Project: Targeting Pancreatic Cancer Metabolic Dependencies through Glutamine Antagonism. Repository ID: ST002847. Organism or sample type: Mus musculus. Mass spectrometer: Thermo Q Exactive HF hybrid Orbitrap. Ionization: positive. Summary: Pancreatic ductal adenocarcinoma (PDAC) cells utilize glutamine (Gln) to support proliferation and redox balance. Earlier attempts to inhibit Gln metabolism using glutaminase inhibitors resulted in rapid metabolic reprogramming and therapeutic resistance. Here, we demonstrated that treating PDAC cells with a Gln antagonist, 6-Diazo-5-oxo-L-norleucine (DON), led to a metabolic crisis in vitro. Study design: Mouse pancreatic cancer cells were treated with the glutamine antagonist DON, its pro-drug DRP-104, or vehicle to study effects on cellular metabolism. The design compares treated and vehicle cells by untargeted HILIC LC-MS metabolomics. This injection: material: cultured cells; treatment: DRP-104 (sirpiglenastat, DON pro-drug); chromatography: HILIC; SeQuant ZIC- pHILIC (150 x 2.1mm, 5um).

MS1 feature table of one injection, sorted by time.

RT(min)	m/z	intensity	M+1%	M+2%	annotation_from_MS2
0.13	74.0972	6.8e6	-	-
0.15	102.1282	3.9e5	-	-
0.15	228.2321	2.6e5	-	-
0.25	233.9148	4.0e5	-	-
0.25	235.9129	3.6e5	-	-
0.27	123.0555	8.1e5	4	-
0.29	114.0916	1.1e6	4	-
0.29	213.0983	6.7e5	-	-
0.31	163.1329	3.7e5	4	-
0.60	213.0982	1.2e6	-	-
0.69	213.0981	1.3e6	-	-
1.04	213.0981	1.1e6	-	-
1.47	213.0981	1.3e6	-	-
1.47	233.9147	4.8e5	-	-
1.49	235.9127	4.2e5	-	-
1.69	168.0688	1.3e6	3	3
1.71	213.0980	1.4e6	-	-
1.84	213.0981	1.4e6	-	-
1.98	234.0769	5.3e6	6	-
1.98	213.0981	1.4e6	-	-
1.98	250.0507	1.2e6	-	-
1.98	445.1639	6.2e5	11	6
2.11	213.0980	2.8e6	8	3
2.15	214.0906	1.7e6	5	-
2.15	383.2167	2.7e5	-	-
2.21	339.2889	1.6e6	16	-	C21H39O3+
2.21	627.5334	9.1e5	42	-
2.21	790.5571	7.5e5	49	11
2.21	629.5492	5.6e5	47	-
2.21	577.5177	2.8e5	45	-
2.24	603.5332	6.0e5	40	-
2.24	904.5889	4.9e5	47	-
2.24	625.5176	3.1e5	46	-
2.24	762.5261	3.1e5	44	-
2.26	760.5839	2.4e7	43	9	PC 34:1, C42H82NO8P [M+H]+
2.26	786.5996	1.5e7	43	-	PC 36:2, C44H84NO8P [M+H]+
2.26	746.6045	1.3e7	43	7
2.26	788.6141	6.4e6	33	8	PC 36:1, C44H86NO8P [M+H]+
2.26	772.6199	6.2e6	39	-	PC O-36:2, C44H86NO7P [M+H]+
2.26	703.5733	2.2e6	42	8
2.26	774.6338	1.9e6	42	10
2.26	706.5370	1.9e6	-	-	PC 30:0, C38H76NO8P [M+H]+
2.26	770.6042	1.8e6	-	-
2.26	719.5764	1.8e6	74	-
2.26	734.5654	1.2e6	44	10
2.26	814.6303	1.2e6	51	21
2.26	796.6191	9.2e5	48	-
2.26	813.6820	6.3e5	52	-
2.26	774.5985	5.8e5	49	14
2.26	798.6347	4.3e5	45	-
2.26	124.9999	4.1e5	-	-
2.26	747.5717	3.9e5	-	-
2.26	811.6657	3.2e5	53	-
2.26	800.6502	3.2e5	59	-
2.26	773.5877	3.1e5	-	-
2.26	834.5984	2.9e5	-	-
2.30	184.0732	3.7e6	-	-
2.30	742.5731	4.6e5	-	-
2.30	369.3508	4.1e5	-	-
2.33	504.3224	4.4e5	38	-
2.36	391.2837	2.4e7	25	-
2.36	149.0232	1.4e7	7	-
2.36	732.5528	1.3e7	39	-
2.36	718.5732	4.8e6	-	-	PC O-32:1, C40H80NO7P [M+H]+
2.36	744.5890	4.3e6	45	-
2.36	784.5835	2.1e6	50	-
2.36	730.5365	1.7e6	43	-
2.36	768.5883	1.3e6	50	-
2.36	810.5987	1.3e6	50	-	PC 38:4, C46H84NO8P [M+H]+
2.36	794.6037	1.2e6	51	-	C46H85NO7P+
2.36	279.1586	1.1e6	15	-
2.36	812.6145	9.1e5	45	-
2.36	771.6073	9.0e5	-	-
2.36	707.5400	8.2e5	-	-
2.36	746.5685	7.9e5	-	-
2.36	705.5242	7.8e5	-	-
2.36	783.5711	7.0e5	-	-
2.36	308.0431	6.8e5	-	-
2.36	692.5573	6.4e5	44	-
2.36	121.0285	4.4e5	-	-
2.36	690.5414	4.3e5	46	-
2.36	724.5258	4.2e5	-	-
2.36	836.6148	3.5e5	-	-
2.36	121.8731	3.5e5	-	-
2.36	167.0337	3.4e5	-	-
2.36	766.5726	3.3e5	-	-
2.36	310.0412	3.0e5	-	-
2.36	121.8512	2.9e5	-	-
2.36	78.0095	2.8e5	-	-
2.36	77.9872	2.6e5	-	-
2.40	758.5685	1.0e7	42	-
2.40	756.5525	6.3e5	51	-
2.40	678.5051	6.0e5	40	11
2.40	772.5842	5.5e5	-	-
2.40	792.5883	4.1e5	55	-
2.40	806.5674	3.9e5	59	-
2.40	750.5412	2.8e5	44	-
2.43	808.5830	1.1e6	55	-
2.43	472.1119	1.0e6	22	59
2.43	716.5570	7.3e5	45	-
2.43	663.4518	4.9e5	45	-
2.43	352.3567	4.8e5	24	-
2.43	701.5574	4.2e5	37	-
2.43	744.5528	3.8e5	50	-
2.46	338.3412	2.9e7	23	2
2.46	434.3832	2.7e6	21	-
2.46	417.3566	2.7e6	22	-	C24H49O5+
2.46	312.3255	2.2e6	20	-
2.46	704.5212	1.9e6	-	-	PC 30:1, C38H74NO8P [M+H]+
2.46	419.3721	1.8e6	25	-	C24H51O5+
2.46	436.3988	1.5e6	26	5
2.46	782.5676	1.4e6	-	-
2.46	336.3255	1.4e6	21	-
2.46	324.3255	9.4e5	20	-
2.46	401.3406	9.0e5	25	-
2.46	452.3206	6.0e5	25	-
2.46	352.3203	4.4e5	25	-
2.46	321.3145	3.4e5	24	-
2.46	780.5521	3.3e5	-	-
2.46	334.3099	3.0e5	31	-
2.46	832.5824	2.8e5	55	-
2.49	310.3098	9.0e5	19	-
2.49	406.3518	4.3e5	33	-
2.49	343.3200	3.3e5	-	-
2.49	121.8499	2.7e5	-	-
2.52	284.2944	4.5e6	14	-
2.55	391.3411	7.6e6	19	2
2.55	393.2853	7.5e6	17	2
2.55	408.3677	4.9e6	18	-
2.55	376.2588	4.9e6	16	2
2.55	413.3228	5.2e5	23	-
2.55	389.3252	3.2e5	26	-
2.58	121.8720	2.9e5	-	-
2.61	354.2843	6.8e5	19	-
2.61	282.2787	2.8e5	19	-
2.64	363.3098	7.0e5	-	-
2.64	256.2631	2.9e5	-	-
2.68	526.3129	3.4e5	-	-
2.68	380.3363	3.2e5	20	-
2.74	223.0963	1.2e6	12	-
2.74	190.0498	8.8e5	-	-
2.76	177.0545	4.7e6	7	-
2.76	414.2016	3.1e6	17	-
2.76	150.0266	1.0e6	-	-
2.76	524.2971	5.4e5	23	-
2.76	98.9845	2.7e5	-	-
2.82	158.1539	4.4e5	-	-
2.82	172.1155	3.5e5	-	-
2.82	482.3231	3.0e5	25	-
2.82	466.3281	2.7e5	-	-
2.84	524.3701	1.4e6	-	-	LPC 18:0, C26H54NO7P [M+H]+
2.84	309.2267	8.7e5	11	-
2.84	508.3752	8.3e5	27	-
2.84	272.1312	7.0e5	12	-
2.84	331.2046	4.7e5	23	-
2.84	483.3628	3.7e5	19	-
2.84	480.3072	3.4e5	24	-
2.84	384.2950	3.0e5	-	-
2.86	228.1957	1.4e6	11	-
2.86	335.2116	5.2e5	13	-
2.89	276.1383	7.5e5	-	-
2.89	207.1591	6.4e5	-	-
2.91	496.3389	3.8e6	21	4	LPC 16:0, C24H50NO7P [M+H]+
2.91	522.3546	2.9e6	22	-	LPC 18:1, C26H52NO7P [M+H]+
2.91	525.3733	3.8e5	-	-
2.93	251.1850	1.1e6	9	-
2.93	149.0597	4.1e5	-	-
2.95	494.3230	6.2e5	26	-
2.98	438.2969	5.0e5	-	-
2.98	468.3074	4.1e5	24	-
3.00	239.0304	2.9e5	-	-
3.04	171.1491	5.5e5	-	-
3.06	482.3595	1.6e6	-	-
3.06	510.3907	4.6e5	-	-
3.06	244.1905	4.3e5	16	-
3.06	183.1015	4.1e5	-	-
3.08	226.1799	1.1e6	12	-
3.15	193.1434	6.2e5	-	-
3.17	384.1544	5.0e5	19	-
3.17	344.2273	3.7e5	18	-
3.23	156.1382	1.9e6	5	-
3.23	283.1745	3.7e5	-	-
3.23	300.2010	3.4e5	-	-
3.28	372.1548	8.4e7	21	2
3.28	229.0969	6.7e6	10	-
3.28	144.0654	5.5e6	4	-
3.28	201.1019	4.7e6	8	-	C12H13N2O+
3.28	255.0971	4.6e6	7	-	C11H15N2O5+
3.28	159.0915	4.5e6	6	-
3.28	243.0972	4.4e6	8	-
3.28	130.0649	2.5e6	3	-
3.28	400.1606	2.3e6	15	-
3.28	239.1485	1.8e6	7	-
3.28	422.1423	1.2e6	17	-
3.28	354.1440	8.7e5	18	-
3.28	116.0707	4.8e5	-	-
3.28	186.0760	4.6e5	-	-
3.28	265.1641	4.6e5	-	-
3.28	187.0864	4.3e5	-	-
3.28	98.0604	4.2e5	-	-
3.28	167.1065	4.2e5	-	-
3.28	132.0807	3.8e5	-	-
3.28	821.2953	3.0e5	-	-
3.31	195.1226	5.3e5	-	-
3.31	192.1593	4.6e5	-	-
3.31	183.1015	2.7e5	-	-
3.34	250.9874	2.7e5	-	-
3.39	186.1236	3.5e5	-	-
3.45	300.9917	2.4e6	11	10
3.51	114.0915	1.9e6	4	-
3.62	160.0756	3.3e5	-	-
3.62	181.0259	2.9e5	-	-
3.64	262.0463	3.1e5	-	-
3.68	234.0767	8.1e5	-	-
3.78	270.9414	4.6e5	8	37
3.78	186.1235	3.1e5	-	-
3.80	167.9935	7.5e6	6	6
3.83	100.0761	5.3e5	-	-
3.85	151.0964	3.9e5	-	-
3.92	183.9885	6.4e5	-	-
4.16	92.0374	3.4e5	-	-
4.18	176.0375	3.1e5	-	-
4.30	80.0500	6.9e5	-	-
4.33	123.0304	6.8e5	10	-
4.38	79.0218	1.8e7	2	5
4.38	123.0304	8.2e5	8	-
4.41	121.8806	3.0e5	-	-
4.43	123.0554	2.1e8	7	-
4.43	124.0523	1.3e6	5	-
4.43	80.0501	1.1e6	6	-
4.43	119.0605	7.2e5	13	-
4.43	96.0448	2.9e5	-	-
4.43	121.9011	2.8e5	-	-
4.45	121.8787	3.3e5	-	-
4.52	123.0311	7.4e5	-	-
4.52	123.0808	5.1e5	14	-
4.58	123.0798	4.8e5	-	-
4.60	167.0926	3.1e6	5	-
4.60	130.0651	4.7e5	9	-
4.62	109.0763	5.3e5	-	-
4.67	247.1073	8.9e6	13	-
4.67	201.1020	1.8e6	-	-	C12H13N2O+
4.69	188.0704	1.7e6	9	-	C11H10NO2+
4.69	229.0968	8.5e5	-	-
4.69	205.0970	6.6e5	12	-
4.73	159.0916	9.9e5	-	-
4.73	250.0931	2.7e5	12	-
4.84	211.0978	1.6e6	-	-
4.84	180.0446	5.0e5	-	-
4.99	176.0375	4.3e5	-	-
5.22	170.0810	6.0e6	7	-
5.22	152.0705	9.7e5	5	-
5.36	271.0742	5.1e5	-	-
5.39	213.0981	3.3e6	-	-
5.39	123.0554	2.0e6	-	-
5.39	150.0549	6.0e5	6	-
5.39	247.1074	2.8e5	-	-
5.43	168.0655	5.1e5	9	-
5.45	140.1433	3.3e5	-	-
5.45	229.1545	2.6e5	-	-
5.85	268.1036	4.9e6	8	1
5.87	136.0617	7.0e5	4	-
6.09	134.0270	1.4e6	-	-
6.09	138.0340	1.3e6	-	-
6.09	88.0221	5.6e5	-	-
6.09	171.1490	2.8e5	-	-
6.11	91.0258	5.0e5	-	-
6.11	92.0374	4.4e5	-	-
6.13	150.1123	3.7e5	-	-
6.21	213.0980	4.0e6	-	-
6.23	220.1177	8.4e6	9	-	pantothenic acid, C9H17NO5 [M+H]+
6.23	171.1490	3.0e5	10	-
6.23	202.1072	2.9e5	8	-
6.26	225.9477	3.0e5	-	-
6.28	242.0994	3.0e5	12	-
6.30	154.0609	1.3e7	6	-
6.30	223.9495	8.1e5	-	-
6.36	128.0706	4.3e5	5	-
6.45	218.1384	2.8e5	10	-
6.49	168.0687	1.7e6	3	-
6.49	114.0664	1.0e6	-	-
6.49	123.0554	5.4e5	-	-
6.49	186.1236	4.3e5	-	-
6.49	194.0844	3.2e5	-	-
6.68	113.0348	3.0e6	3	-
6.72	234.0767	7.8e6	-	-
6.77	115.0867	4.5e5	-	-
6.79	250.0505	9.0e5	7	-
6.79	235.0799	4.1e5	10	-
6.82	120.0809	2.9e7	8	-
6.82	103.0546	2.1e6	6	-
6.82	118.0653	8.9e5	8	-
6.84	166.0861	3.5e7	10	-
6.84	176.1133	2.6e7	-	-
6.84	129.1046	1.9e7	-	-
6.84	171.1126	2.5e6	7	-
6.84	175.1100	1.7e6	-	-
6.84	111.0813	1.5e6	-	-
6.84	128.1013	1.1e6	-	-
6.84	124.0853	2.8e5	-	-
6.84	149.0596	2.8e5	-	-
6.92	302.1239	5.9e5	15	-
6.92	114.0551	3.3e5	-	-
6.94	312.1510	5.3e5	-	-
6.98	137.0457	1.1e8	6	-
6.98	159.0276	4.0e6	-	-
6.98	138.0427	1.5e6	4	-
7.04	137.0751	3.7e5	-	-
7.04	137.0173	3.4e5	7	-
7.10	137.0166	3.3e5	-	-
7.23	188.1279	6.4e5	-	-
7.25	139.0977	2.0e6	4	-
7.36	209.0922	4.4e5	9	-
7.38	133.1052	1.8e6	3	-
7.38	445.1633	5.5e5	14	-
7.38	138.1156	3.9e5	-	-
7.53	204.1228	1.4e6	5	-
7.55	502.1561	3.6e5	-	-
7.57	291.0693	4.2e6	7	-
7.57	307.0430	8.7e5	9	7
7.62	137.0745	2.9e5	-	-
7.66	156.0766	6.3e6	3	1
7.68	559.1488	9.3e5	21	-	C20H24N8NaO10+
7.68	537.1667	2.9e5	23	-
7.71	137.0457	7.7e7	-	-
7.71	269.0875	8.0e6	7	1
7.73	130.0499	9.2e6	4	-
7.73	84.0450	1.5e6	4	-
7.73	138.0427	8.9e5	5	-
7.82	132.1019	3.0e7	7	-
7.82	86.0970	1.8e7	5	-
7.84	139.1189	1.8e7	0	-
7.84	92.1107	1.0e7	-	-
7.84	91.1074	2.8e5	-	-
7.84	69.0706	2.6e5	-	-
7.86	118.0864	2.5e6	3	-
7.86	138.1155	4.4e5	-	-
8.06	168.0688	4.2e5	-	-
8.08	213.0980	5.6e6	-	-
8.10	156.0720	2.5e7	-	-
8.10	150.0582	1.6e7	5	4	Methionine, C5H11NO2S [M+H]+
8.10	133.0317	6.3e6	3	3
8.10	188.0704	4.7e6	8	-
8.10	104.0532	1.7e6	2	3
8.10	158.0678	9.9e5	-	-
8.13	138.0485	9.4e6	-	-
8.13	140.0442	2.6e5	-	-
8.15	205.0970	2.8e6	8	-
8.15	109.0636	2.6e6	-	-
8.15	155.0687	9.3e5	-	-
8.15	107.0657	2.8e5	-	-
8.15	88.0762	2.8e5	-	-
8.34	445.1636	9.6e5	11	7
8.34	139.0501	4.1e5	-	-
8.34	235.9126	2.6e5	-	-
8.41	244.0924	8.4e5	-	-
8.43	112.0508	3.8e6	3	-
8.43	266.0741	4.9e5	8	-
8.51	172.0715	1.0e6	4	-
8.51	126.0550	4.7e5	6	-
8.51	157.0607	4.3e5	5	-
8.53	144.0655	3.5e7	7	-
8.53	80.0501	6.8e5	5	-
8.56	98.0605	2.2e7	6	-
8.56	116.0708	6.0e6	3	-
8.56	70.0658	6.2e5	-	-
8.71	174.0386	1.2e6	3	-
8.71	187.1077	5.3e5	8	-
8.73	152.0566	6.6e6	3	-
8.77	213.0980	4.7e6	-	-
8.77	104.0709	6.5e5	4	-
8.80	212.0398	2.6e5	-	-
8.87	103.0506	5.5e6	2	-
8.87	86.0242	6.9e5	-	-
8.90	257.0740	2.1e7	8	1
8.90	273.0479	3.4e6	5	4
8.90	235.0921	3.3e6	5	-
8.90	468.1612	1.6e6	13	4
8.90	217.0816	1.0e6	7	-
8.90	75.0560	6.5e5	-	-
8.90	166.0723	5.0e5	-	-
8.90	233.9146	2.6e5	-	-
8.92	213.0980	5.9e6	-	-
8.92	352.1707	3.1e6	11	1
8.92	358.1841	8.7e5	9	-
8.94	214.0905	3.6e6	6	1
8.98	118.0864	2.4e7	5	-
8.98	72.0815	1.1e7	5	-
9.00	212.0949	7.6e7	-	-	C7H18NO4S+
9.00	124.1002	1.2e7	-	-
9.00	77.0919	5.9e6	-	-
9.02	310.1751	3.4e5	-	-
9.10	284.0983	1.7e6	7	-	C10H14N5O5+
9.12	306.0799	1.3e6	8	-
9.14	116.0935	4.8e5	-	-
9.14	71.0692	4.3e5	-	-
9.19	198.0888	8.6e5	7	-
9.21	116.0479	4.3e5	13	-
9.21	130.1857	2.9e5	-	-
9.21	121.8787	2.8e5	-	-
